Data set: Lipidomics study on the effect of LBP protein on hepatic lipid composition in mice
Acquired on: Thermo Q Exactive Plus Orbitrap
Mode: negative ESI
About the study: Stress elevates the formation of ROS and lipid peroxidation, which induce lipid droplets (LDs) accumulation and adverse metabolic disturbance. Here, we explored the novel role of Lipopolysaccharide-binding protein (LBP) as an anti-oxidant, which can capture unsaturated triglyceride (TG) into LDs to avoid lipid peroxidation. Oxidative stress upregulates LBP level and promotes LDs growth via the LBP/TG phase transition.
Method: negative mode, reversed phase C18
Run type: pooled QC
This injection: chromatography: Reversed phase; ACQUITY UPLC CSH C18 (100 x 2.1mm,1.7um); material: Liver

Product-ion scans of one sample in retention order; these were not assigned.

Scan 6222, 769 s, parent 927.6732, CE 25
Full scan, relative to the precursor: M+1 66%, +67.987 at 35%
Dominant [> 70 %]: 112.9839
Minor [10–30 %]: 126.9030; 785.6476; 799.6689
Trace [≤ 10 %]: 92.9743; 168.0414; 881.5532

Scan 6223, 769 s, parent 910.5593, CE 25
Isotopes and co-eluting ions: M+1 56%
Dominant [> 70 %]: 126.9032

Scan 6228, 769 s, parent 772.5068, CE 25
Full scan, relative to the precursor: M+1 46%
Dominant [> 70 %]: 126.9031

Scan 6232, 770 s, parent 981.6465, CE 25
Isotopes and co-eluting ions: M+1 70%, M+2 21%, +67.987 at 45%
Dominant [> 70 %]: 112.9838
Minor [10–30 %]: 180.9716; 785.6470
Trace [≤ 10 %]: 867.6177

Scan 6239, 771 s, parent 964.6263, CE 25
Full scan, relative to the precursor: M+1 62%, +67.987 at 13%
Dominant [> 70 %]: 112.9837
Minor [10–30 %]: 180.9709
Trace [≤ 10 %]: 174.9537; 804.6136

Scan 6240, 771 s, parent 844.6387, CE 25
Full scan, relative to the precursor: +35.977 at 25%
Dominant [> 70 %]: 327.8965; 371.1500; 481.1046; 784.6284; 844.6381

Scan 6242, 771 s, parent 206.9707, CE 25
Dominant [> 70 %]: 162.9808
Major [30–70 %]: 206.9707
Minor [10–30 %]: 118.9912
Trace [≤ 10 %]: 121.0277; 164.8933

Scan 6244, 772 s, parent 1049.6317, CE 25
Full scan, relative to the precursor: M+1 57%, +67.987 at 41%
Dominant [> 70 %]: 112.9837; 265.1457
Minor [10–30 %]: 248.9591
Trace [≤ 10 %]: 77.9581; 81.0418; 96.9584; 125.0726; 180.9709; 951.1518

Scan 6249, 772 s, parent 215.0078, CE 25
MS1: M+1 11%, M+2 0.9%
Dominant [> 70 %]: 215.0077
Trace [≤ 10 %]: 215.0467; 215.0571

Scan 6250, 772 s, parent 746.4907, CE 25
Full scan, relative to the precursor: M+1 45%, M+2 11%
Dominant [> 70 %]: 126.9031

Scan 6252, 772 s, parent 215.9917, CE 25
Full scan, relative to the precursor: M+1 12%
Dominant [> 70 %]: 215.9915
Trace [≤ 10 %]: 144.0070

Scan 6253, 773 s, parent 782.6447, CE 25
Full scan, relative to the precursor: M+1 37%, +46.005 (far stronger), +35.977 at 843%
Dominant [> 70 %]: 620.5947
Major [30–70 %]: 89.0226; 101.0226; 782.6459
Minor [10–30 %]: 113.0225; 119.0330; 126.9031; 364.3549
Trace [≤ 10 %]: 143.0334; 161.0431; 179.0543; 338.3422; 339.3243; 590.5868

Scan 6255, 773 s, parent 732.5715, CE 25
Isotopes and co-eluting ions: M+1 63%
Dominant [> 70 %]: 112.9837
Trace [≤ 10 %]: 87.0068; 301.5554

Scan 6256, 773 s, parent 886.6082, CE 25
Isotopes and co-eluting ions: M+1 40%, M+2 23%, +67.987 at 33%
Dominant [> 70 %]: 102.9549
Minor [10–30 %]: 96.9584; 265.1460
Trace [≤ 10 %]: 230.8007; 234.9648; 241.0122; 266.1530; 284.2657; 559.9702

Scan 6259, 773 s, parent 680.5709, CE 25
Dominant [> 70 %]: 301.5363
Major [30–70 %]: 78.6633; 261.6497
Minor [10–30 %]: 90.5202; 90.7530; 118.2061; 126.2098; 141.4299; 142.1546; 143.2290; 152.2339; 365.0518

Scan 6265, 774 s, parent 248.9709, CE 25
Dominant [> 70 %]: 112.9838; 248.9713
Trace [≤ 10 %]: 180.9107

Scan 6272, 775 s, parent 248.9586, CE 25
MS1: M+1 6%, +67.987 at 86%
Dominant [> 70 %]: 112.9838
Trace [≤ 10 %]: 180.9111

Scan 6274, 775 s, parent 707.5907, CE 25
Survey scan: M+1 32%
Dominant [> 70 %]: 301.5494
Major [30–70 %]: 78.6575; 87.0069; 301.5130; 430.5165
Minor [10–30 %]: 87.6416; 254.3322

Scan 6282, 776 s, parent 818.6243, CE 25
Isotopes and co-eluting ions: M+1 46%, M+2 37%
Dominant [> 70 %]: 818.6309
Minor [10–30 %]: 168.0416; 295.2699; 510.5560; 782.6425
Trace [≤ 10 %]: 103.1190

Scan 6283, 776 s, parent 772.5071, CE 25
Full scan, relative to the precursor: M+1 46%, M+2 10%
Dominant [> 70 %]: 126.9031
Trace [≤ 10 %]: 309.2779

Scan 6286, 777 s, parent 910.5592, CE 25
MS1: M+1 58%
Dominant [> 70 %]: 126.9031
Trace [≤ 10 %]: 763.2911

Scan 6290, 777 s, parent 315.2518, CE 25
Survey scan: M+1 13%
Dominant [> 70 %]: 315.2516
Trace [≤ 10 %]: 80.0474; 110.9234; 112.9835; 128.0744; 178.9564; 197.2183; 212.8634; 246.9424; 287.2219

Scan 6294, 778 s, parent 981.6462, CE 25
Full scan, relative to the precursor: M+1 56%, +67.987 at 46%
Dominant [> 70 %]: 112.9838
Minor [10–30 %]: 785.6481
Trace [≤ 10 %]: 180.9713

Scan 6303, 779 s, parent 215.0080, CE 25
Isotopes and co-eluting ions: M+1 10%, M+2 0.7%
Dominant [> 70 %]: 215.0079
Trace [≤ 10 %]: 215.0469; 215.0569

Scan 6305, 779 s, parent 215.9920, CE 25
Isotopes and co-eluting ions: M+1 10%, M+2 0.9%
Dominant [> 70 %]: 215.9915
Trace [≤ 10 %]: 144.0071

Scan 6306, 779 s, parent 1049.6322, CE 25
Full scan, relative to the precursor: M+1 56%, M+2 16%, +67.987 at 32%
Dominant [> 70 %]: 112.9838
Minor [10–30 %]: 180.9706; 248.9587
Trace [≤ 10 %]: 136.9084; 785.6486

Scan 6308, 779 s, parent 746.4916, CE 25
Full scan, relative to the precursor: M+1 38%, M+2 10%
Dominant [> 70 %]: 126.9032
Trace [≤ 10 %]: 700.4673

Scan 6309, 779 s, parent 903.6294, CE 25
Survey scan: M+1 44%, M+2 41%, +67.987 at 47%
Dominant [> 70 %]: 102.9551
Minor [10–30 %]: 785.6507
Trace [≤ 10 %]: 112.9841; 168.0418

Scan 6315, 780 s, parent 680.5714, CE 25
Dominant [> 70 %]: 301.5389
Minor [10–30 %]: 97.5687; 99.5909; 111.2553; 301.5721; 597.3397

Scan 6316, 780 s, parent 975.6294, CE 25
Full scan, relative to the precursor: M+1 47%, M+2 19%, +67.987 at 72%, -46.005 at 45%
Dominant [> 70 %]: 174.9542
Minor [10–30 %]: 146.9592
Trace [≤ 10 %]: 104.9525; 118.9649

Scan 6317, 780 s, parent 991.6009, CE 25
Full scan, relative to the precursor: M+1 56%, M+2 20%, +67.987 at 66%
Dominant [> 70 %]: 146.9366
Major [30–70 %]: 102.9470; 190.9263; 267.9652; 885.5735
Minor [10–30 %]: 78.9571; 601.3392
Trace [≤ 10 %]: 112.9835; 197.2176; 313.7796; 422.8076; 646.3484; 647.3384; 881.0092

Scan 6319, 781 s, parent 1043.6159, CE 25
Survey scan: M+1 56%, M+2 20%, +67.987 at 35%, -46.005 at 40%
Dominant [> 70 %]: 174.9541
Minor [10–30 %]: 146.9594; 242.9414
Trace [≤ 10 %]: 396.2457; 709.9428

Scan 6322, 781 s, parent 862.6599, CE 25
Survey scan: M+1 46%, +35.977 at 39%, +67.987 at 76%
Dominant [> 70 %]: 785.6414
Major [30–70 %]: 862.6597
Minor [10–30 %]: 90.8784; 110.9337; 158.8363; 168.0436; 313.0513; 537.9013; 790.7590

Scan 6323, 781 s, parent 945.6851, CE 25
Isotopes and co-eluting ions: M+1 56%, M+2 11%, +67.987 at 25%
Dominant [> 70 %]: 112.9837
Minor [10–30 %]: 78.9576; 601.3362; 817.6684; 885.5718
Trace [≤ 10 %]: 164.0539; 216.0715; 398.0294; 530.2549

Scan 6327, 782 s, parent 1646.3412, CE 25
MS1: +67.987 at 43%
Dominant [> 70 %]: 785.6497
Trace [≤ 10 %]: 89.9607; 103.1249; 119.7192; 168.0414; 205.6052; 230.6933; 289.8771

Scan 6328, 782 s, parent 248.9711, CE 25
Dominant [> 70 %]: 248.9711
Major [30–70 %]: 112.9837
Trace [≤ 10 %]: 80.9824; 110.9350; 172.8225; 180.9104

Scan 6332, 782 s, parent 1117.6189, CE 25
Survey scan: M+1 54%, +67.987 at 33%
Dominant [> 70 %]: 112.9838
Major [30–70 %]: 248.9583
Minor [10–30 %]: 180.9710
Trace [≤ 10 %]: 156.1265; 316.9479; 783.3152

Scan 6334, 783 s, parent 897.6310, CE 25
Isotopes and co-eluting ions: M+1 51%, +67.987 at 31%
Dominant [> 70 %]: 96.9583
Trace [≤ 10 %]: 78.9574; 112.9839; 146.0668

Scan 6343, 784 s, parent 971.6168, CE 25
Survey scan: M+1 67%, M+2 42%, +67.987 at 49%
Dominant [> 70 %]: 102.9549
Major [30–70 %]: 785.6466
Minor [10–30 %]: 112.9841; 170.9418
Trace [≤ 10 %]: 168.0408; 466.4277; 493.0704

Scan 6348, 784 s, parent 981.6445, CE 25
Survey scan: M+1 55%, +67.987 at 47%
Dominant [> 70 %]: 112.9837
Minor [10–30 %]: 180.9711; 785.6475

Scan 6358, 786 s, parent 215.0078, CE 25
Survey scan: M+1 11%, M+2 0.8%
Dominant [> 70 %]: 215.0076
Trace [≤ 10 %]: 214.9585; 215.0563

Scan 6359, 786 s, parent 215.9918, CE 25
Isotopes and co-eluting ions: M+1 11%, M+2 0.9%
Dominant [> 70 %]: 215.9913
Trace [≤ 10 %]: 144.0070

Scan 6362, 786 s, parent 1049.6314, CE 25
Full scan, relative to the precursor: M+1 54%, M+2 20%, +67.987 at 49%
Dominant [> 70 %]: 112.9837
Minor [10–30 %]: 180.9709; 248.9581
Trace [≤ 10 %]: 144.8842; 180.8978; 192.9440; 289.7873; 631.7965; 785.6666

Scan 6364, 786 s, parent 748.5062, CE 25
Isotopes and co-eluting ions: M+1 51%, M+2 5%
Dominant [> 70 %]: 126.9031
Trace [≤ 10 %]: 301.5403

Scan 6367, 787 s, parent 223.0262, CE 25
Dominant [> 70 %]: 223.0261
Trace [≤ 10 %]: 154.9943; 179.1056

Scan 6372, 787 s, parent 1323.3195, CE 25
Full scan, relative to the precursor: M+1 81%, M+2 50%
Dominant [> 70 %]: 165.0390; 223.0266
Major [30–70 %]: 91.0202; 149.0075
Minor [10–30 %]: 112.9839; 166.0387; 224.0267; 239.0579
Trace [≤ 10 %]: 75.9603; 92.0194; 92.9994; 248.9598; 297.0447; 525.0659

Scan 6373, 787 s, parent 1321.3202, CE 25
Dominant [> 70 %]: 165.0385
Major [30–70 %]: 91.0205; 149.0078; 223.0266
Minor [10–30 %]: 75.9530; 239.0581; 293.6953; 357.8462; 413.0553; 438.3136

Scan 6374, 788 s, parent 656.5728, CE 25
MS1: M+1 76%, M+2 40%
Dominant [> 70 %]: 112.9839; 229.2420
Major [30–70 %]: 96.8916; 229.2162; 384.8720; 393.1657; 610.5643

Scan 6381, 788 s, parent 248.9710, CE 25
Dominant [> 70 %]: 112.9838; 248.9714
Trace [≤ 10 %]: 136.9080; 180.9109

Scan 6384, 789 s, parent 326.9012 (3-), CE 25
Dominant [> 70 %]: 146.9367; 190.9262
Minor [10–30 %]: 102.9471
Trace [≤ 10 %]: 86.8109; 112.9838; 126.9028; 146.8993; 173.0818; 188.4219; 272.1027; 301.5352; 308.7831; 355.6355; 641.6807

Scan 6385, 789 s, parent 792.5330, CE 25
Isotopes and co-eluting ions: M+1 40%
Dominant [> 70 %]: 126.9032
Trace [≤ 10 %]: 227.1360; 227.1602

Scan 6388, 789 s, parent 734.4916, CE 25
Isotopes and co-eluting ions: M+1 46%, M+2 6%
Dominant [> 70 %]: 126.9031
Trace [≤ 10 %]: 112.9841; 178.8654; 601.0084

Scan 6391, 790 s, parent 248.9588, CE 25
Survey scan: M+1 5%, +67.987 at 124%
Dominant [> 70 %]: 112.9838
Trace [≤ 10 %]: 136.9083; 180.9109

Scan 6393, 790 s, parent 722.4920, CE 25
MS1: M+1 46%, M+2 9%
Dominant [> 70 %]: 126.9032

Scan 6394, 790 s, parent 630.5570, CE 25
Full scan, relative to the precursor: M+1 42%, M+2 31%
Dominant [> 70 %]: 301.5305
Major [30–70 %]: 87.6436; 87.6495; 93.6874; 168.0320; 249.5964

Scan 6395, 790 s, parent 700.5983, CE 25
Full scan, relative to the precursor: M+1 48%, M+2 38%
Dominant [> 70 %]: 700.5993
Major [30–70 %]: 664.6234
Minor [10–30 %]: 168.0370; 183.1940

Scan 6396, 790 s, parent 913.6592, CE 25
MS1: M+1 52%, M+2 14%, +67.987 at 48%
Dominant [> 70 %]: 112.9839
Minor [10–30 %]: 785.6483
Trace [≤ 10 %]: 110.9303; 126.9036; 142.1677; 158.0518; 163.9030

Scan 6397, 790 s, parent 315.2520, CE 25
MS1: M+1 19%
Dominant [> 70 %]: 315.2516
Trace [≤ 10 %]: 80.8897; 83.1172; 110.9324; 112.9837; 126.9031; 168.0443; 178.8955; 178.9559; 230.1935; 246.8810; 246.9431; 287.2214

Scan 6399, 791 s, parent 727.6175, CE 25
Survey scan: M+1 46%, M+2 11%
Dominant [> 70 %]: 227.5374
Major [30–70 %]: 115.2601; 121.7128; 130.2827; 276.9102; 301.5526

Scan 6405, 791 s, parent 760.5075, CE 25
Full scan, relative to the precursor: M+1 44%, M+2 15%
Dominant [> 70 %]: 126.9031

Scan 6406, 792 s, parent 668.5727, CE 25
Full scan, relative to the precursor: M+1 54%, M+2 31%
Dominant [> 70 %]: 622.5952
Major [30–70 %]: 101.0970; 131.9648; 197.1260

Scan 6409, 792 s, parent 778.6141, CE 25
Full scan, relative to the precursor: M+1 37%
Dominant [> 70 %]: 112.9837
Minor [10–30 %]: 255.2305
Trace [≤ 10 %]: 99.8767; 126.9031; 144.8921; 159.0144; 395.7969; 432.3014; 718.5289

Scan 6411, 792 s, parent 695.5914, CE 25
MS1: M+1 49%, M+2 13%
Dominant [> 70 %]: 80.4275; 108.3582; 109.2315; 155.6882; 163.4993; 173.3685; 202.9630; 217.6324; 231.4865; 386.0746; 391.6785

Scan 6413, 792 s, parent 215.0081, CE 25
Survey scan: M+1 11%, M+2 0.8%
Dominant [> 70 %]: 215.0079
Trace [≤ 10 %]: 214.9594; 215.0468; 215.0569; 215.1274

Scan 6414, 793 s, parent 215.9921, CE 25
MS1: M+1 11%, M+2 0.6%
Dominant [> 70 %]: 215.9918
Trace [≤ 10 %]: 144.0070

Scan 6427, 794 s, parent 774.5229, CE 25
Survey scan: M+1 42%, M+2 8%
Dominant [> 70 %]: 126.9032
Trace [≤ 10 %]: 104.3450; 131.9550; 144.5889; 227.6698; 228.3868; 301.5208; 301.5558

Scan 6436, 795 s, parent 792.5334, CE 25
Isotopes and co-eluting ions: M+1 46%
Dominant [> 70 %]: 126.9031

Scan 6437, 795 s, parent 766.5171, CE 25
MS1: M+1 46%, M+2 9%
Dominant [> 70 %]: 126.9031
Trace [≤ 10 %]: 303.2301

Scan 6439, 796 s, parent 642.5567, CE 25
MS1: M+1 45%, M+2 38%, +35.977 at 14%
Dominant [> 70 %]: 224.2263; 261.7384; 307.3497; 315.7222; 395.1479; 405.4604

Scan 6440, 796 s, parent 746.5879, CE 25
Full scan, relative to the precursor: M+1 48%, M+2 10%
Dominant [> 70 %]: 112.9837
Minor [10–30 %]: 126.9033; 700.4776
Trace [≤ 10 %]: 77.0918; 80.9149; 140.9366; 405.7919; 660.4472

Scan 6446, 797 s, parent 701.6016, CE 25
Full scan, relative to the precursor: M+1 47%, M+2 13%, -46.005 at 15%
Dominant [> 70 %]: 110.9273; 134.9132; 186.9315; 217.8208; 243.2886; 345.7286; 450.4745; 457.4080; 497.4002
Major [30–70 %]: 211.2653

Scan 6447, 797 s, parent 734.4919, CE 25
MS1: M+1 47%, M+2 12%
Dominant [> 70 %]: 126.9031

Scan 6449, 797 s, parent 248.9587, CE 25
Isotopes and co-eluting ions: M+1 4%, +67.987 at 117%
Dominant [> 70 %]: 112.9838
Trace [≤ 10 %]: 136.9083; 180.9104

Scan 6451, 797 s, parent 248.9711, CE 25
Dominant [> 70 %]: 112.9838; 248.9713
Trace [≤ 10 %]: 136.9080; 180.9106

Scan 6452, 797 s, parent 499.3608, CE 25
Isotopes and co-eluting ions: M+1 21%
Dominant [> 70 %]: 125.0953; 255.2311
Major [30–70 %]: 187.0955; 243.1220; 261.1335; 499.3643
Minor [10–30 %]: 294.8869
Trace [≤ 10 %]: 97.0642; 110.9314; 140.1125; 144.8862; 158.9770; 175.1227; 334.2359

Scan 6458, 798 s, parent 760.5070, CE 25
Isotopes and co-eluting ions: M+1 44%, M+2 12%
Dominant [> 70 %]: 126.9031

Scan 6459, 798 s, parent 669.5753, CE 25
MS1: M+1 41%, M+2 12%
Dominant [> 70 %]: 301.5319
Minor [10–30 %]: 77.7649; 87.6446; 95.3371; 223.6718

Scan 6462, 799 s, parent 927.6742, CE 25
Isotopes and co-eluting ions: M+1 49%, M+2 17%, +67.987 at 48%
Dominant [> 70 %]: 112.9838
Minor [10–30 %]: 799.6674
Trace [≤ 10 %]: 126.9033; 231.1640; 294.3524; 299.9836; 733.5585

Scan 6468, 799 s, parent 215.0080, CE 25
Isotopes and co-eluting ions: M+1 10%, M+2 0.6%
Dominant [> 70 %]: 215.0079
Trace [≤ 10 %]: 214.9597; 215.0572; 215.1273

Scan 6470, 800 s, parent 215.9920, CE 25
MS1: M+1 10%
Dominant [> 70 %]: 215.9917
Trace [≤ 10 %]: 144.0070

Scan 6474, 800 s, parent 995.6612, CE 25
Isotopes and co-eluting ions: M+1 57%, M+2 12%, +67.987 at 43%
Dominant [> 70 %]: 112.9838
Minor [10–30 %]: 180.9716; 799.6672
Trace [≤ 10 %]: 168.0414

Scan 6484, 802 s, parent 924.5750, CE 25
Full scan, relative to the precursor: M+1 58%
Dominant [> 70 %]: 126.9032

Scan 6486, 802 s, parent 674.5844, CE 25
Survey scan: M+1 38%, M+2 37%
Dominant [> 70 %]: 228.3882; 674.5795
Major [30–70 %]: 117.6588; 123.5361; 127.1970; 195.4436; 244.2122; 310.4117; 636.5940

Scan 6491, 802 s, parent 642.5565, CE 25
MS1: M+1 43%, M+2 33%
Dominant [> 70 %]: 133.8842; 174.9854; 177.9431; 232.0348; 362.2408; 532.1370; 600.5960
Major [30–70 %]: 177.0741

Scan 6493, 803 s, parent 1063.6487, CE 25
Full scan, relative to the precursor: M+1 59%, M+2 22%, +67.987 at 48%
Dominant [> 70 %]: 112.9838
Minor [10–30 %]: 180.9717; 265.1467
Trace [≤ 10 %]: 119.9438; 136.9091; 175.0176; 248.9587; 283.9743; 307.8732; 376.8367; 390.2551; 471.3330; 799.6677; 1006.2747

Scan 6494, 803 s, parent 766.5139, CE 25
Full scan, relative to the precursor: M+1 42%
Dominant [> 70 %]: 126.9032
Minor [10–30 %]: 303.2306
Trace [≤ 10 %]: 283.2621

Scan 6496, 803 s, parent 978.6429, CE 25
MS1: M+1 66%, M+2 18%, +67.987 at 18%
Dominant [> 70 %]: 112.9837
Trace [≤ 10 %]: 110.9240; 169.1579; 174.9539; 180.9713; 280.3261; 296.2958; 305.1037; 403.9755; 477.0681; 679.0713; 914.5926; 967.5651

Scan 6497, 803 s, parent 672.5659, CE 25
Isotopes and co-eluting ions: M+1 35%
Dominant [> 70 %]: 636.5884
Major [30–70 %]: 82.9739; 301.5466
Minor [10–30 %]: 106.4949; 124.2768; 127.6614

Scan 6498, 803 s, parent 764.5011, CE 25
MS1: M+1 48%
Dominant [> 70 %]: 126.9032
Trace [≤ 10 %]: 213.9144; 303.2291; 415.9327; 628.5234; 718.5626

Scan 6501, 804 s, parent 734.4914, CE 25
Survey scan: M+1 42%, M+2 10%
Dominant [> 70 %]: 126.9031

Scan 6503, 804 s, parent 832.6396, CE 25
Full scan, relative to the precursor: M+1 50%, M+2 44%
Dominant [> 70 %]: 832.6412
Major [30–70 %]: 772.6404
Minor [10–30 %]: 281.2451; 283.2627; 634.6076; 796.6631
Trace [≤ 10 %]: 76.9940; 81.1024; 110.9249; 119.0327; 168.0386; 192.1362; 303.2316; 408.4642
